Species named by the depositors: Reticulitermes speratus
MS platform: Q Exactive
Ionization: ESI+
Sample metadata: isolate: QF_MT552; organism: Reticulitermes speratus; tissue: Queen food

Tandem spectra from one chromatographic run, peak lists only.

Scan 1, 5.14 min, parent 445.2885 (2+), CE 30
n;ProductMz;int
1;80.0554;122
2;87.0446;123
3;89.0605;999
4;91.5924;118
5;102.0678;106
6;111.1172;130
7;133.0863;800
8;177.1126;245
9;336.8033;120
10;381.8008;102

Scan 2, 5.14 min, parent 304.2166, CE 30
n;ProductMz;int
1;69.0707;270
2;111.1174;999
3;112.1207;83
4;199.1695;73

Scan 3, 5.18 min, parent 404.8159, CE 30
n;ProductMz;int
1;55.0551;384
2;82.0426;381
3;113.0604;438
4;123.0812;519
5;223.0645;537
6;271.6969;418
7;299.0630;724
8;318.8640;618
9;336.8747;999

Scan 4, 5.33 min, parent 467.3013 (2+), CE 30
n;ProductMz;int
1;87.0448;105
2;89.0605;999
3;102.0680;108
4;124.0812;112
5;133.0863;827
6;177.1125;339
7;336.8044;122
8;385.7974;224
9;422.8035;178
10;426.8008;162

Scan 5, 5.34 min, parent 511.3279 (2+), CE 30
n;ProductMz;int
1;89.0605;999
2;91.5916;427
3;99.0446;130
4;113.0600;133
5;133.0861;881
6;155.0998;134
7;177.1120;316
8;294.9182;131
9;338.8008;146
10;667.8295;129

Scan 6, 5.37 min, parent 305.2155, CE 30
n;ProductMz;int
1;69.0707;309
2;70.0740;34
3;71.0499;24
4;111.1174;999
5;112.1207;197
6;199.1696;64
7;200.1731;21

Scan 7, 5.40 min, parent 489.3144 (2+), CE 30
n;ProductMz;int
1;73.0289;77
2;80.0553;120
3;87.0447;174
4;89.0605;999
5;91.5947;124
6;102.0680;145
7;123.0814;76
8;124.0804;91
9;133.0861;800
10;177.1128;321

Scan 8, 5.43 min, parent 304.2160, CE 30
n;ProductMz;int
1;69.0707;255
2;71.0499;22
3;111.1174;999
4;112.1207;81
5;199.1696;74

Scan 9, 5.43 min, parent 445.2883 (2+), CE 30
n;ProductMz;int
1;73.0291;91
2;80.0552;109
3;87.0447;122
4;89.0605;999
5;102.0680;134
6;111.1174;140
7;133.0863;833
8;155.0993;120
9;177.1128;289
10;336.8018;93

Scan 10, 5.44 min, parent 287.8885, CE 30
n;ProductMz;int
1;55.0551;29
2;69.0707;534
3;70.0740;42
4;71.0499;26
5;111.1174;999
6;112.1206;132

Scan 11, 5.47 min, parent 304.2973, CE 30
n;ProductMz;int
1;69.0707;262
2;71.0499;20
3;111.1174;999
4;112.1206;91
5;199.1695;77

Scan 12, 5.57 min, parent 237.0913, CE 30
n;ProductMz;int
1;97.0083;312
2;106.9926;399
3;111.9848;156
4;125.0030;999
5;130.9797;132
6;134.9870;327
7;149.0237;132
8;152.9977;910
9;167.0497;115
10;174.0214;115

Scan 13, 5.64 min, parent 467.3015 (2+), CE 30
n;ProductMz;int
1;73.0290;95
2;80.0552;108
3;87.0449;184
4;89.0606;999
5;91.5934;71
6;102.0679;104
7;124.0809;63
8;131.0703;72
9;133.0863;860
10;177.1123;319

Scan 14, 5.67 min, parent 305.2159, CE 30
n;ProductMz;int
1;69.0708;290
2;70.0741;33
3;71.0500;24
4;111.1174;999
5;112.1208;183
6;199.1697;62
7;200.1730;26

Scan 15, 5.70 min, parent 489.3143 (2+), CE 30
n;ProductMz;int
1;80.0549;86
2;87.0447;104
3;89.0605;999
4;90.0637;88
5;91.5953;95
6;124.0812;128
7;131.0706;105
8;133.0863;788
9;155.0993;169
10;177.1126;331

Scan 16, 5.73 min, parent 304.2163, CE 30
n;ProductMz;int
1;69.0707;265
2;71.0499;21
3;111.1174;999
4;112.1207;79
5;199.1696;72

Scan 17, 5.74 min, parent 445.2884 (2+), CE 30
n;ProductMz;int
1;73.0292;127
2;80.0550;128
3;87.0450;105
4;89.0605;999
5;91.5907;110
6;111.1173;114
7;124.0811;103
8;131.0705;96
9;133.0864;900
10;177.1129;300

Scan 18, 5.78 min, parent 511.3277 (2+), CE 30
n;ProductMz;int
1;87.0445;141
2;89.0605;999
3;91.5905;191
4;91.5965;221
5;124.0813;128
6;133.0863;759
7;177.1131;187
8;324.8813;125
9;343.4222;118
10;958.1668;138

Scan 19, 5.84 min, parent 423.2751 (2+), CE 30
n;ProductMz;int
1;80.0551;173
2;89.0606;999
3;91.5939;370
4;133.0863;931
5;177.1126;241
6;251.0471;186
7;266.9248;211
8;318.8673;162
9;468.8204;170
10;670.0404;200

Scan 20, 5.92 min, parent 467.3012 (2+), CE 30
n;ProductMz;int
1;73.0291;108
2;80.0553;147
3;87.0448;134
4;89.0605;999
5;91.5933;96
6;102.0683;107
7;133.0862;698
8;164.1047;60
9;177.1125;236
10;199.1258;69

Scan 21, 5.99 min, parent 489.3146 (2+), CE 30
n;ProductMz;int
1;73.0290;127
2;80.0552;99
3;87.0447;121
4;89.0604;999
5;90.0636;71
6;102.0682;113
7;124.0812;99
8;133.0863;761
9;177.1125;329
10;221.1389;93

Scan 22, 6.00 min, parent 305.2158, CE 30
n;ProductMz;int
1;69.0707;278
2;70.0740;31
3;71.0500;25
4;111.1174;999
5;112.1207;197
6;199.1695;71
7;200.1732;21

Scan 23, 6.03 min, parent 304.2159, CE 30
n;ProductMz;int
1;69.0707;267
2;71.0499;23
3;111.1174;999
4;112.1206;84
5;199.1696;73

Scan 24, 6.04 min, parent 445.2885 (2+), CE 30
n;ProductMz;int
1;73.0291;115
2;89.0605;999
3;91.5911;100
4;102.0682;132
5;113.9644;130
6;133.0863;774
7;177.1127;225
8;203.1273;98
9;211.9317;167
10;381.8018;105

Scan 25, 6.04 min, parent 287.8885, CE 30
n;ProductMz;int
1;55.0551;28
2;69.0707;542
3;70.0741;33
4;71.0499;27
5;111.1174;999
6;112.1207;124
7;199.1697;20

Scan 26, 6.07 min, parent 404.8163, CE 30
n;ProductMz;int
1;65.0298;268
2;97.0654;277
3;109.1013;423
4;223.0650;302
5;282.6963;318
6;299.0600;446
7;318.7909;436
8;336.8028;999
9;336.8749;729
10;349.8558;325

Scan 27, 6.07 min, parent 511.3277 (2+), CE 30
n;ProductMz;int
1;89.0605;449
2;133.0861;454
3;320.7928;158
4;338.8030;999
5;356.8139;195
6;383.8032;191
7;424.8003;378
8;426.7986;172
9;428.7989;241
10;489.8065;194

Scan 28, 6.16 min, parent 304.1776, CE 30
n;ProductMz;int
1;69.0707;270
2;71.0499;21
3;111.1174;999
4;112.1206;81
5;199.1695;79

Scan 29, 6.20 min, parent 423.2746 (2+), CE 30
n;ProductMz;int
1;89.0605;846
2;91.5907;379
3;91.5964;267
4;99.0446;202
5;102.0683;202
6;127.1119;192
7;133.0863;999
8;177.1126;378
9;189.3640;183
10;493.0429;195

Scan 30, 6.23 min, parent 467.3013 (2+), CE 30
n;ProductMz;int
1;73.0290;77
2;80.0550;76
3;87.0448;121
4;89.0605;999
5;102.0681;144
6;124.0809;89
7;133.0863;807
8;155.0993;65
9;177.1128;266
10;221.1391;70

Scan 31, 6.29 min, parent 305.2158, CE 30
n;ProductMz;int
1;69.0707;281
2;70.0740;35
3;71.0499;24
4;111.1174;999
5;112.1207;192
6;199.1696;60

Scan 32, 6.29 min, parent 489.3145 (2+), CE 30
n;ProductMz;int
1;73.0291;69
2;80.0554;77
3;87.0447;199
4;89.0606;999
5;91.5949;112
6;102.0682;134
7;133.0864;737
8;177.1120;300
9;840.7010;69
10;871.1935;68

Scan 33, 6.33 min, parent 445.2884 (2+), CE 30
n;ProductMz;int
1;89.0605;999
2;91.5942;101
3;102.0683;184
4;111.1174;112
5;133.0862;753
6;177.1120;271
7;318.7929;99
8;336.8042;141
9;359.0287;132
10;381.8003;141

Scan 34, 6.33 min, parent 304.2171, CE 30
n;ProductMz;int
1;69.0707;257
2;71.0499;21
3;111.1173;999
4;112.1206;80
5;199.1695;73

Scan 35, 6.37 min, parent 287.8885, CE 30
n;ProductMz;int
1;55.0551;26
2;69.0707;537
3;70.0740;35
4;71.0499;26
5;83.0864;21
6;111.1174;999
7;112.1207;124
8;199.1692;20

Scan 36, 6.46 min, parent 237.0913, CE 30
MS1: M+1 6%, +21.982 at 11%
n;ProductMz;int
1;97.0083;310
2;106.9926;415
3;111.9851;165
4;125.0031;999
5;130.9798;113
6;134.9871;366
7;148.9896;102
8;152.9978;934
9;167.0500;102
10;179.1436;129

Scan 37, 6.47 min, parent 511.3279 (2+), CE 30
n;ProductMz;int
1;87.0445;322
2;89.0608;919
3;91.5901;462
4;91.5964;321
5;102.0681;184
6;133.0863;999
7;151.1927;164
8;177.1125;303
9;551.6921;165
10;784.9192;176

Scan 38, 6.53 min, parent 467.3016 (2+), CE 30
n;ProductMz;int
1;73.0291;112
2;80.0552;130
3;87.0452;157
4;89.0605;999
5;91.5918;80
6;102.0680;165
7;133.0863;853
8;155.0994;115
9;177.1126;233
10;199.1254;79

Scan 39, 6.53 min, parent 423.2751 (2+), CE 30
n;ProductMz;int
1;80.0555;126
2;89.0606;999
3;91.5941;203
4;97.0649;150
5;102.0682;193
6;124.0804;118
7;133.0863;687
8;177.1135;226
9;330.7021;135
10;626.2775;140

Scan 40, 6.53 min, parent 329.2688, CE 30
n;ProductMz;int
1;98.9847;999
2;109.1020;47
3;174.9929;81
4;176.9897;56
5;181.0860;139
6;184.9697;100
7;226.8942;48
8;237.9082;60
9;264.8725;152
10;282.8829;116

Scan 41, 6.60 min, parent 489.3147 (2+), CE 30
n;ProductMz;int
1;73.0292;82
2;87.0447;160
3;89.0605;999
4;91.5915;115
5;99.0445;82
6;133.0865;945
7;177.1122;372
8;265.1654;73
9;393.4885;85
10;913.1340;75

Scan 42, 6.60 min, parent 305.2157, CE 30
n;ProductMz;int
1;69.0707;280
2;70.0741;30
3;71.0499;25
4;111.1174;999
5;112.1207;183
6;199.1695;68
7;200.1729;21

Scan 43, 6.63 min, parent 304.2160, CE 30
n;ProductMz;int
1;69.0707;257
2;71.0499;20
3;111.1174;999
4;112.1207;79
5;199.1695;72

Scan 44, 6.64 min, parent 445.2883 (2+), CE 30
n;ProductMz;int
1;73.0292;143
2;80.0552;107
3;87.0447;133
4;89.0605;999
5;91.5924;112
6;102.0684;132
7;133.0860;776
8;155.0994;105
9;177.1116;268
10;203.1287;77

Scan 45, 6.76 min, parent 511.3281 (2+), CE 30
n;ProductMz;int
1;89.0604;999
2;91.5938;501
3;97.7936;117
4;100.3195;125
5;133.0867;770
6;177.1125;387
7;266.2966;120
8;522.0720;126
9;572.9675;137
10;896.8405;125

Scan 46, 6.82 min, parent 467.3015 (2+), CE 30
n;ProductMz;int
1;80.0552;100
2;87.0445;109
3;89.0605;999
4;91.5919;64
5;102.0683;186
6;133.0863;883
7;149.1173;61
8;155.0993;70
9;177.1126;273
10;221.1382;60

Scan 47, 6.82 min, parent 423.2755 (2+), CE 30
n;ProductMz;int
1;80.0556;186
2;89.0605;999
3;91.5943;443
4;97.0656;278
5;102.0681;224
6;133.0862;937
7;177.1142;362
8;300.7004;170
9;364.3781;175
10;650.2438;183

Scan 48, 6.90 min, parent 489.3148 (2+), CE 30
n;ProductMz;int
1;73.0290;111
2;87.0447;124
3;89.0606;999
4;91.5940;128
5;102.0680;116
6;113.0598;87
7;124.0815;121
8;133.0862;903
9;177.1124;269
10;221.1383;70

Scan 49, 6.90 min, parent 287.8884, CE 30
n;ProductMz;int
1;55.0551;29
2;69.0707;511
3;70.0740;38
4;71.0499;32
5;111.1174;999
6;112.1207;131
7;199.1694;21

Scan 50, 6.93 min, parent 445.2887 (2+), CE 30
n;ProductMz;int
1;73.0290;96
2;87.0446;92
3;89.0605;999
4;102.0682;122
5;111.1180;115
6;133.0862;627
7;155.0998;96
8;177.1125;318
9;203.1285;95
10;359.0270;92

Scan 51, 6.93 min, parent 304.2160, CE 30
n;ProductMz;int
1;69.0707;257
2;111.1174;999
3;112.1207;84
4;199.1696;70

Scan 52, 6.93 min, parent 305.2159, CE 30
n;ProductMz;int
1;69.0707;283
2;70.0741;35
3;71.0499;23
4;111.1174;999
5;112.1207;193
6;199.1696;63
7;200.1726;21

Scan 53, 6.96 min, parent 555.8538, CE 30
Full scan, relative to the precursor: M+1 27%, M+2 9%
n;ProductMz;int
1;60.8856;639
2;76.0990;757
3;80.0548;751
4;171.8495;875
5;241.2469;964
6;286.8763;999

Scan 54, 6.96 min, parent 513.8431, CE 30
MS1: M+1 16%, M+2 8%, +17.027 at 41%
n;ProductMz;int
1;99.0823;837
2;127.9053;743
3;172.8246;789
4;177.8923;779
5;339.8088;726
6;459.0738;861
7;476.0871;999

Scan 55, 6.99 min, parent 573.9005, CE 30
n;ProductMz;int
1;50.9409;616
2;78.9914;679
3;79.9953;725
4;123.1176;999
5;290.7837;884
6;432.7411;790
7;447.0325;810

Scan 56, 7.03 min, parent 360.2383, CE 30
n;ProductMz;int
1;101.0240;41
2;153.0549;999
3;154.0583;105
4;227.1274;178
5;236.8787;59
6;254.8888;91
7;269.8764;46
8;276.8739;49
9;278.9251;168
10;296.9356;279

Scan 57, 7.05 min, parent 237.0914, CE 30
n;ProductMz;int
1;97.0083;290
2;106.9927;370
3;111.9850;130
4;125.0030;999
5;130.9794;120
6;134.9872;368
7;149.0240;111
8;152.9977;884
9;167.0503;113
10;179.1433;124

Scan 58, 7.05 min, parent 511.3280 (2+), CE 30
n;ProductMz;int
1;89.0605;999
2;91.5909;250
3;91.5960;186
4;109.6417;117
5;111.9737;115
6;133.0863;718
7;169.3748;117
8;177.1130;180
9;245.4747;130
10;427.9883;128

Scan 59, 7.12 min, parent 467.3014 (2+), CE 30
n;ProductMz;int
1;73.0289;117
2;80.0552;133
3;87.0449;155
4;89.0606;999
5;102.0681;87
6;124.0812;72
7;133.0863;779
8;149.1181;60
9;155.0995;102
10;177.1124;283

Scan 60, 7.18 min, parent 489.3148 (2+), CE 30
n;ProductMz;int
1;73.0293;95
2;80.0550;110
3;87.0449;111
4;89.0606;999
5;91.5932;212
6;97.0657;86
7;102.0679;132
8;133.0862;827
9;177.1131;246
10;221.1395;112

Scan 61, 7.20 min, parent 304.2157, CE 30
n;ProductMz;int
1;69.0707;250
2;71.0499;23
3;111.1174;999
4;112.1207;75
5;199.1696;70

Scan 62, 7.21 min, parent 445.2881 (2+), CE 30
n;ProductMz;int
1;80.0555;195
2;87.0445;85
3;89.0605;999
4;91.5910;94
5;102.0680;190
6;111.1176;75
7;124.0808;111
8;133.0862;800
9;177.1134;226
10;203.1292;87

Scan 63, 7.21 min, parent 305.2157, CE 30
n;ProductMz;int
1;69.0707;308
2;70.0740;30
3;71.0499;26
4;111.1174;999
5;112.1207;191
6;199.1697;65
7;200.1730;25

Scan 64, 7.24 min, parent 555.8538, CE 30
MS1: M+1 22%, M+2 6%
n;ProductMz;int
1;64.0634;640
2;77.0100;625
3;89.0603;664
4;133.0865;729
5;174.1133;669
6;323.7930;873
7;423.8054;999

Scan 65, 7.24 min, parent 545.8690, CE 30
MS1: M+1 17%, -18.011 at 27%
n;ProductMz;int
1;93.0701;999
2;123.0818;999
3;133.1025;768
4;307.9386;976

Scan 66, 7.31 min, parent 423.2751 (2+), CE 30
n;ProductMz;int
1;73.0803;170
2;89.0606;999
3;91.5948;366
4;124.0808;171
5;133.0862;675
6;155.0986;164
7;167.1600;163
8;177.1129;412
9;336.8767;178
10;734.5643;178

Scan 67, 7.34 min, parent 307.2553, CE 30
n;ProductMz;int
1;69.0707;387
2;70.0740;225
3;111.1174;999
4;112.1207;776
5;113.1241;340
6;201.1754;65
7;220.9066;54
8;224.9273;154
9;266.9381;109
10;266.9742;100

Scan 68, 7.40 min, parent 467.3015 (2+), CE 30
n;ProductMz;int
1;73.0293;108
2;80.0553;135
3;87.0447;139
4;89.0605;999
5;91.5949;71
6;99.0442;66
7;102.0680;154
8;133.0863;958
9;134.0895;73
10;177.1122;261

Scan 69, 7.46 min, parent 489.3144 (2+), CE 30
n;ProductMz;int
1;73.0291;80
2;80.0553;116
3;87.0447;137
4;89.0606;999
5;91.5920;74
6;99.0447;74
7;124.0811;92
8;133.0862;744
9;177.1129;283
10;221.1386;75

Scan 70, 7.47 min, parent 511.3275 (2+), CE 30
n;ProductMz;int
1;89.0605;999
2;91.5927;270
3;99.0445;151
4;102.0682;120
5;120.6936;121
6;133.0865;758
7;177.1129;206
8;455.6732;118
9;459.9763;121
10;754.1721;119

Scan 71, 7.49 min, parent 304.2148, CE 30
n;ProductMz;int
1;69.0707;248
2;71.0499;20
3;111.1174;999
4;112.1207;83
5;199.1696;70

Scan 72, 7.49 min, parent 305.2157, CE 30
n;ProductMz;int
1;69.0707;292
2;70.0740;34
3;71.0499;23
4;111.1174;999
5;112.1207;198
6;199.1696;66
7;200.1726;22

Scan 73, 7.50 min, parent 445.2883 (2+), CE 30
n;ProductMz;int
1;73.0291;91
2;80.0553;124
3;87.0448;102
4;89.0605;999
5;91.5939;150
6;102.0683;109
7;111.1173;96
8;133.0862;695
9;134.0892;84
10;177.1126;273

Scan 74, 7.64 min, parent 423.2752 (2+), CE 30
n;ProductMz;int
1;89.0606;999
2;91.5893;210
3;91.5953;337
4;102.0680;131
5;123.0806;133
6;133.0860;705
7;177.1125;196
8;221.1387;132
9;318.8680;146
10;336.8771;143

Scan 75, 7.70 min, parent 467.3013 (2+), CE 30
n;ProductMz;int
1;73.0291;91
2;80.0554;78
3;87.0446;145
4;89.0606;999
5;91.5927;79
6;102.0682;139
7;124.0809;122
8;133.0863;980
9;155.0993;75
10;177.1127;293

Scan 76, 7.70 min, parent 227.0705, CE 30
n;ProductMz;int
1;84.9605;999
2;102.9709;279
3;120.9813;120
4;125.9868;198
5;143.9970;431
6;161.9697;94
7;162.0078;65
8;163.0284;206
9;163.9652;150
10;186.0445;66

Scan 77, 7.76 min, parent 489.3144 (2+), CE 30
n;ProductMz;int
1;73.0293;109
2;80.0550;115
3;87.0447;159
4;89.0606;999
5;91.5939;113
6;102.0682;159
7;124.0810;87
8;133.0862;885
9;177.1123;346
10;199.1255;91

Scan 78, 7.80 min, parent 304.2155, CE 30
n;ProductMz;int
1;69.0707;242
2;71.0499;23
3;111.1174;999
4;112.1207;83
5;199.1697;73

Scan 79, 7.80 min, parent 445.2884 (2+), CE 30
n;ProductMz;int
1;80.0551;140
2;87.0447;143
3;89.0606;999
4;91.5924;132
5;102.0681;160
6;124.0808;112
7;133.0864;810
8;177.1126;397
9;203.1286;98
10;359.0280;132

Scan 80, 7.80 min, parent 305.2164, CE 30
n;ProductMz;int
1;69.0707;299
2;70.0741;27
3;71.0499;23
4;111.1175;999
5;112.1207;191
6;199.1695;68
7;200.1726;22

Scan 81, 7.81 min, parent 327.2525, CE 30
n;ProductMz;int
1;81.0706;27
2;95.0862;39
3;98.9848;999
4;109.1019;46
5;116.9952;28
6;159.0425;54
7;174.9923;140
8;213.7903;28
9;220.9064;67
10;304.9028;31

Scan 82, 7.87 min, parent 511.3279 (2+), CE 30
n;ProductMz;int
1;80.0552;161
2;87.0450;198
3;89.0604;999
4;91.5932;553
5;97.0657;158
6;102.0680;196
7;133.0863;756
8;177.1125;447
9;189.2641;131
10;631.0235;138

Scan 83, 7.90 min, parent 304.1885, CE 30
n;ProductMz;int
1;69.0707;266
2;71.0499;23
3;111.1174;999
4;112.1207;84
5;199.1695;77

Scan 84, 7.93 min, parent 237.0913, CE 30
n;ProductMz;int
1;97.0082;288
2;106.9927;348
3;111.9850;164
4;125.0030;999
5;130.9794;140
6;134.9872;273
7;152.9977;875
8;167.0498;97
9;174.0211;100
10;179.1436;99

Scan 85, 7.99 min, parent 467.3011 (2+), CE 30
n;ProductMz;int
1;73.0290;92
2;80.0552;122
3;87.0447;152
4;89.0606;999
5;90.0636;64
6;91.5941;74
7;102.0682;163
8;124.0808;65
9;133.0863;816
10;177.1123;335

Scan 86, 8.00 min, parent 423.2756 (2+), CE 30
n;ProductMz;int
1;73.0291;175
2;80.0550;233
3;89.0605;999
4;91.5913;267
5;97.0648;202
6;133.0861;879
7;140.0597;151
8;177.1130;306
9;193.3045;172
10;251.0466;186

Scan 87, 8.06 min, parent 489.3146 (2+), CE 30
n;ProductMz;int
1;80.0551;95
2;87.0446;130
3;89.0604;999
4;91.5905;94
5;124.0809;130
6;133.0863;815
7;155.0990;81
8;177.1124;278
9;221.1386;107
10;426.1364;88

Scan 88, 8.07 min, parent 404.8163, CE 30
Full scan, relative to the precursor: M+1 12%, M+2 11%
n;ProductMz;int
1;66.9664;385
2;129.1662;401
3;180.9580;356
4;223.0654;408
5;230.2205;463
6;299.0616;577
7;319.2458;408
8;336.8742;999

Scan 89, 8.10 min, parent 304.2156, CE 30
n;ProductMz;int
1;69.0707;268
2;71.0499;21
3;111.1174;999
4;112.1207;80
5;199.1696;71

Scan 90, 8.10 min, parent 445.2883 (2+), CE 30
n;ProductMz;int
1;69.0707;84
2;73.0291;83
3;89.0605;999
4;91.5914;92
5;102.0679;141
6;111.1174;114
7;124.0810;117
8;133.0863;802
9;177.1128;299
10;203.1277;103

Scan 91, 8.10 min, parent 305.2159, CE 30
n;ProductMz;int
1;69.0707;282
2;70.0741;32
3;71.0499;23
4;111.1174;999
5;112.1207;186
6;199.1696;64
7;200.1730;22

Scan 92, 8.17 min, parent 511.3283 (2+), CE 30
n;ProductMz;int
1;87.0449;217
2;89.0607;999
3;91.5890;142
4;91.5944;300
5;133.0863;426
6;177.1128;290
7;199.1256;165
8;425.0491;126
9;987.2411;121
10;997.9250;139

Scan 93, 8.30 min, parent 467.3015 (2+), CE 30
n;ProductMz;int
1;73.0292;80
2;80.0554;80
3;87.0447;113
4;89.0605;999
5;91.5940;67
6;102.0682;106
7;124.0813;74
8;133.0863;742
9;177.1127;231
10;221.1397;62

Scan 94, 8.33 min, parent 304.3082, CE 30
n;ProductMz;int
1;69.0707;261
2;71.0499;21
3;111.1174;999
4;112.1207;91
5;199.1696;74

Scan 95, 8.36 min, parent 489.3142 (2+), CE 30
n;ProductMz;int
1;80.0553;114
2;87.0448;137
3;89.0605;999
4;102.0680;127
5;113.0603;113
6;124.0810;113
7;133.0862;852
8;177.1124;329
9;199.1254;83
10;221.1379;88

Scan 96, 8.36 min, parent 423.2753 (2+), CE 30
n;ProductMz;int
1;89.0604;999
2;91.5907;298
3;91.5960;248
4;102.0681;228
5;123.0803;168
6;133.0862;959
7;177.1125;350
8;228.0632;192
9;260.2154;175
10;317.8678;173

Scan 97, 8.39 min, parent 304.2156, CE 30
n;ProductMz;int
1;69.0707;254
2;71.0499;21
3;111.1173;999
4;112.1207;85
5;199.1695;74

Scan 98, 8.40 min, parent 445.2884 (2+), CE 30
n;ProductMz;int
1;87.0449;113
2;89.0605;999
3;91.5893;88
4;91.5946;126
5;102.0683;107
6;124.0809;108
7;133.0862;825
8;177.1122;333
9;203.1288;124
10;336.8035;87

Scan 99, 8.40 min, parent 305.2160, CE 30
n;ProductMz;int
1;69.0707;300
2;70.0741;33
3;71.0499;22
4;111.1174;999
5;112.1207;189
6;199.1696;65
7;200.1732;22

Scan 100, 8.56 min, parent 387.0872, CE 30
n;ProductMz;int
1;113.0599;129
2;147.0659;132
3;200.0297;143
4;261.0737;303
5;262.0803;228
6;327.0817;141
7;355.0704;135
8;370.0856;298
9;371.0872;135
10;387.0874;999

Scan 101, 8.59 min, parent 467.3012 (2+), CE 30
n;ProductMz;int
1;73.0291;107
2;80.0556;78
3;87.0447;112
4;89.0605;999
5;102.0680;94
6;124.0813;89
7;133.0864;722
8;155.0993;108
9;177.1127;284
10;221.1385;83

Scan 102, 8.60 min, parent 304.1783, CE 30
n;ProductMz;int
1;69.0707;265
2;71.0499;22
3;111.1173;999
4;112.1207;85
5;199.1695;72

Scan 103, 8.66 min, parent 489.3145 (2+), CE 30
n;ProductMz;int
1;80.0551;90
2;87.0448;92
3;89.0606;999
4;91.5922;158
5;102.0679;103
6;124.0812;125
7;131.0704;90
8;133.0863;812
9;155.0994;125
10;177.1122;327

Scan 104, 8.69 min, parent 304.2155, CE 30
n;ProductMz;int
1;69.0707;256
2;71.0499;21
3;111.1174;999
4;112.1206;85
5;199.1695;77

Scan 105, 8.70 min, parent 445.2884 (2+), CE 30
n;ProductMz;int
1;69.0705;122
2;73.0290;122
3;80.0552;89
4;87.0446;112
5;89.0605;999
6;91.5920;114
7;102.0683;138
8;111.1174;90
9;133.0862;738
10;177.1126;197

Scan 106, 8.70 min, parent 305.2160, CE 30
n;ProductMz;int
1;69.0707;298
2;70.0741;29
3;71.0499;23
4;111.1174;999
5;112.1207;189
6;199.1696;68
7;200.1729;22

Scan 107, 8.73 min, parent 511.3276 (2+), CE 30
n;ProductMz;int
1;89.0606;999
2;91.5941;525
3;102.0681;166
4;133.0863;894
5;155.0987;191
6;177.1130;216
7;306.5659;144
8;416.4662;177
9;593.3328;187
10;682.0417;148

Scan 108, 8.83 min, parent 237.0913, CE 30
n;ProductMz;int
1;97.0082;317
2;106.9925;358
3;111.9851;149
4;125.0029;999
5;134.9872;260
6;149.0237;122
7;152.9978;848
8;167.0497;125
9;174.0214;121
10;179.1432;116

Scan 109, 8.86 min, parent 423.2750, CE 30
n;ProductMz;int
1;71.9799;150
2;80.0551;173
3;89.0605;999
4;102.0682;205
5;133.0863;887
6;149.0231;159
7;210.2586;135
8;275.9810;131
9;336.8768;210
10;357.3339;139

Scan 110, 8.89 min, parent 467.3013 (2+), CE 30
n;ProductMz;int
1;73.0292;102
2;80.0554;118
3;87.0449;111
4;89.0605;999
5;91.5926;89
6;102.0680;164
7;133.0863;796
8;155.0997;116
9;177.1126;307
10;199.1258;69

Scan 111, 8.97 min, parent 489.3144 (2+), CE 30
n;ProductMz;int
1;73.0291;122
2;87.0446;153
3;89.0606;999
4;91.5951;85
5;97.0654;79
6;102.0681;99
7;124.0814;76
8;133.0863;746
9;177.1124;261
10;221.1380;82

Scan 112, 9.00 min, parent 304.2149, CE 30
n;ProductMz;int
1;69.0707;262
2;111.1174;999
3;112.1207;81
4;199.1695;75

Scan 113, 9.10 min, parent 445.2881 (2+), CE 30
n;ProductMz;int
1;73.0288;112
2;80.0553;121
3;89.0606;999
4;91.5907;130
5;102.0681;181
6;111.1172;99
7;133.0862;772
8;177.1124;273
9;203.1285;123
10;221.1396;133

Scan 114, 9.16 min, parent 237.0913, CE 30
n;ProductMz;int
1;97.0082;296
2;106.9927;443
3;111.9851;213
4;125.0030;999
5;130.9796;190
6;134.9871;298
7;148.9897;134
8;149.0235;141
9;152.9977;990
10;174.0215;155

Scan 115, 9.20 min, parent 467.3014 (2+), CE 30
n;ProductMz;int
1;73.0291;91
2;80.0552;57
3;87.0446;99
4;89.0605;999
5;91.5952;68
6;102.0681;69
7;124.0816;88
8;133.0863;704
9;177.1127;302
10;221.1393;62

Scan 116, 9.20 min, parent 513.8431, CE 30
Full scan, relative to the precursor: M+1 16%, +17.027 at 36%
n;ProductMz;int
1;55.6092;180
2;65.0647;212
3;91.5919;999
4;103.6335;241
5;114.7581;194
6;120.2018;202
7;127.0514;221
8;132.4222;226
9;178.4480;220
10;211.2889;265

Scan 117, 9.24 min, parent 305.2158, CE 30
n;ProductMz;int
1;69.0707;281
2;70.0740;30
3;71.0499;26
4;111.1174;999
5;112.1208;185
6;199.1696;67
7;200.1731;21

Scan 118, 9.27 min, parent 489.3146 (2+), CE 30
n;ProductMz;int
1;73.0292;97
2;80.0553;109
3;87.0446;115
4;89.0606;999
5;91.5952;175
6;102.0682;133
7;124.0809;102
8;133.0863;979
9;177.1126;365
10;221.1389;123
